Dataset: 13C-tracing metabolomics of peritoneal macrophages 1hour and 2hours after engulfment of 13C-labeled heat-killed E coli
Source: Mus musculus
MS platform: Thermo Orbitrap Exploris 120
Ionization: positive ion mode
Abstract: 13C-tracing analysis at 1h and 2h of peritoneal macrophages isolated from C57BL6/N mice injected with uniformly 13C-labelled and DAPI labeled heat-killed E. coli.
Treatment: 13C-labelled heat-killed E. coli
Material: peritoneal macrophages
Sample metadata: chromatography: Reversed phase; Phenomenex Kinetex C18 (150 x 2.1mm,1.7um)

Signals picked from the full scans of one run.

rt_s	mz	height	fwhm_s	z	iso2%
185	520.509	1.5e5	8	-	-
185	499.361	6.7e4	2	-	-
185	110.522	5.5e4	8	-	-
185	455.335	5.8e4	2	-	-
185	788.544	4.9e4	10	-	-
186	540.526	5.5e4	6	-	-
186	112.520	1.4e5	4	-	-
186	411.309	5.3e4	1	-	-
186	841.499	7.6e4	19	-	-
187	101.071	5.5e5	5	-	-
187	774.594	6.9e4	2	-	-
188	370.277	2.0e5	3	1	-
188	112.519	1.1e5	2	-	-
188	429.373	5.5e4	5	-	-
188	730.569	1.0e5	2	1	-
188	810.682	9.0e4	9	-	-
189	502.345	8.1e4	2	-	-
189	457.287	5.6e4	2	-	-
190	112.520	1.1e5	2	-	-
190	686.542	1.1e5	2	1	-
190	479.269	6.6e4	2	-	-
190	642.515	1.6e5	2	1	-
190	129.122	5.7e4	4	-	-
190	178.134	4.9e4	11	-	-
191	611.185	2.0e5	9	-	-
191	832.664	1.2e5	14	1	-
191	357.147	5.0e5	8	1	-
191	425.135	1.3e5	6	-	-
191	493.122	6.1e4	6	-	-
191	628.195	3.3e5	2	1	35
191	598.489	1.6e5	2	1	-
191	633.151	1.3e5	2	1	39
191	656.227	6.2e4	2	1	-
191	398.174	5.3e4	6	-	-
191	603.445	4.8e4	2	-	-
192	112.520	1.2e5	5	-	-
192	612.181	1.5e5	9	1	-
192	610.185	4.2e5	10	-	-
192	623.453	4.9e4	2	-	-
193	554.463	1.5e5	2	1	-
193	559.418	6.2e4	2	-	-
193	409.183	1.0e6	2	1	17
193	172.115	2.4e5	2	-	-
193	471.105	1.3e5	2	-	-
193	473.103	7.0e4	2	-	-
193	762.598	5.3e4	9	-	-
193	204.088	5.1e4	3	-	-
194	510.437	1.4e5	2	1	-
194	515.392	1.2e5	2	1	-
194	579.426	6.0e4	2	2	-
194	471.366	1.3e5	2	1	-
194	466.410	1.2e5	2	1	-
195	427.267	4.9e4	13	-	-
195	427.339	1.2e5	2	1	-
195	422.384	8.8e4	2	-	-
196	175.098	9.5e4	3	-	-
196	443.205	9.5e4	3	-	-
196	378.358	7.5e4	2	-	-
197	383.313	9.4e4	3	-	-
197	535.400	6.1e4	2	-	-
197	537.878	5.2e4	2	-	-
197	421.223	5.1e4	3	-	-
197	284.295	7.8e5	2	1	-
197	513.387	5.3e4	2	-	-
197	515.865	5.3e4	2	-	-
198	175.098	1.5e5	2	-	-
198	491.374	5.3e4	2	-	-
199	310.310	4.5e5	2	1	-
199	127.123	4.8e4	4	-	-
200	87.092	8.0e5	5	-	-
200	127.087	6.4e4	6	-	-
200	487.231	1.2e5	3	-	-
200	524.371	1.0e5	12	-	-
200	539.163	5.9e5	6	-	-
200	541.121	5.2e5	6	1	-
200	540.159	1.8e5	6	-	-
200	112.520	1.1e5	3	-	-
200	565.197	1.1e5	5	-	-
200	772.526	8.0e4	14	1	-
200	566.194	7.6e4	4	-	-
200	107.061	1.4e5	5	-	-
200	173.082	7.5e4	4	-	-
200	520.139	7.4e4	4	-	-
200	220.119	5.6e4	5	-	-
200	227.104	4.8e4	11	-	-
201	164.118	1.1e5	5	-	-
201	188.093	1.1e5	5	-	-
201	177.077	6.7e4	3	-	-
201	175.098	2.3e5	3	-	-
201	137.082	1.7e5	4	-	-
201	543.117	1.4e5	5	1	-
201	189.113	1.1e5	5	-	-
201	181.108	8.6e4	6	-	-
201	124.051	6.5e4	2	-	-
201	143.082	5.2e4	3	-	-
201	110.522	5.6e4	4	-	-
201	531.258	1.1e5	3	1	-
201	429.319	5.1e4	3	-	-
202	564.197	2.3e5	6	-	-
202	557.095	6.3e4	6	-	-
202	519.139	1.5e5	6	-	-
202	536.139	5.1e4	6	-	-
203	112.520	1.1e5	1	-	-
203	575.284	8.8e4	4	-	-
203	358.277	6.9e4	3	-	-
203	215.104	5.6e4	16	-	-
204	165.113	5.4e5	6	-	-
204	167.129	5.0e5	2	-	-
204	155.129	3.5e5	6	-	-
204	169.145	2.6e5	2	-	-
204	175.098	2.1e5	2	-	-
204	180.124	2.0e5	2	-	-
204	154.134	1.5e5	6	-	-
204	193.145	1.4e5	1	-	-
204	191.129	1.3e5	2	-	-
204	220.156	1.3e5	1	-	-
204	166.134	1.3e5	2	-	-
204	235.167	1.0e5	2	-	-
204	195.160	9.7e4	1	-	-
204	154.098	9.6e4	6	-	-
204	221.151	9.0e4	2	-	-
204	247.167	8.4e4	2	-	-
204	231.135	8.2e4	6	-	-
204	210.171	7.8e4	2	-	-
204	222.171	7.7e4	2	-	-
204	216.125	7.6e4	6	-	-
204	249.182	7.1e4	1	-	-
204	162.103	6.4e4	5	-	-
204	156.113	6.2e4	2	-	-
204	245.151	5.5e4	11	-	-
204	234.171	5.4e4	2	-	-
204	182.140	5.3e4	7	-	-
204	178.134	5.1e4	14	-	-
204	619.310	6.9e4	4	-	-
205	762.597	6.5e4	17	-	-
205	97.076	9.2e5	3	-	-
205	140.118	2.4e5	6	-	-
205	129.122	7.2e4	4	-	-
205	156.150	4.9e4	14	-	-
205	605.309	1.2e5	2	1	-
205	82.053	1.6e5	88	-	-
206	108.068	5.1e4	22	-	-
206	123.079	6.3e5	4	1	-
206	122.071	4.8e5	10	-	-
206	101.035	4.0e5	6	-	-
206	95.061	2.4e5	4	-	-
206	115.050	1.6e5	5	-	-
206	98.071	1.5e5	6	-	-
206	121.064	1.1e5	2	-	-
206	100.063	6.5e4	3	-	-
207	439.150	8.7e4	11	-	-
207	162.090	5.0e4	2	-	-
207	126.103	1.0e6	10	-	-
207	110.071	1.0e6	14	-	-
207	153.114	8.8e5	3	-	-
207	112.087	8.2e5	10	-	-
207	138.103	3.7e5	10	-	-
207	208.156	2.0e5	2	-	-
207	131.082	1.7e5	7	-	-
207	156.077	7.7e4	8	-	-
207	230.140	5.3e4	17	-	-
207	260.162	5.3e4	16	-	-
207	163.098	8.3e5	6	-	-
207	101.071	6.7e5	13	-	-
207	151.098	5.4e5	6	1	-
207	371.163	4.0e5	6	1	-
207	136.087	4.0e5	10	-	-
207	149.082	3.5e5	6	-	-
207	161.082	3.4e5	4	-	-
207	192.124	2.9e5	3	-	-
207	179.129	2.6e5	3	-	-
207	179.093	2.6e5	11	-	-
207	177.113	2.6e5	3	-	-
207	194.140	2.5e5	3	-	-
207	152.118	2.3e5	6	-	-
207	178.109	2.2e5	3	-	-
207	181.145	2.2e5	6	-	-
207	150.103	2.2e5	6	-	-
207	175.098	2.1e5	4	-	-
207	190.109	2.0e5	3	-	-
207	206.140	1.9e5	3	-	-
207	204.124	1.8e5	3	-	-
207	202.109	1.8e5	3	-	-
207	167.093	1.5e5	3	-	-
207	200.093	1.5e5	3	-	-
207	160.074	1.4e5	3	-	-
207	120.056	1.4e5	6	-	-
207	176.093	1.4e5	3	-	-
207	196.156	1.4e5	5	-	-
207	233.151	1.2e5	3	-	-
207	218.140	1.2e5	3	-	-
207	148.087	1.1e5	4	-	-
207	152.082	1.1e5	4	-	-
207	96.068	1.1e5	5	-	-
207	220.156	1.1e5	2	-	-
207	217.120	1.1e5	2	-	-
207	170.092	1.0e5	2	-	-
207	166.097	9.9e4	20	-	-
207	72.081	9.9e4	6	-	-
207	219.135	9.3e4	2	-	-
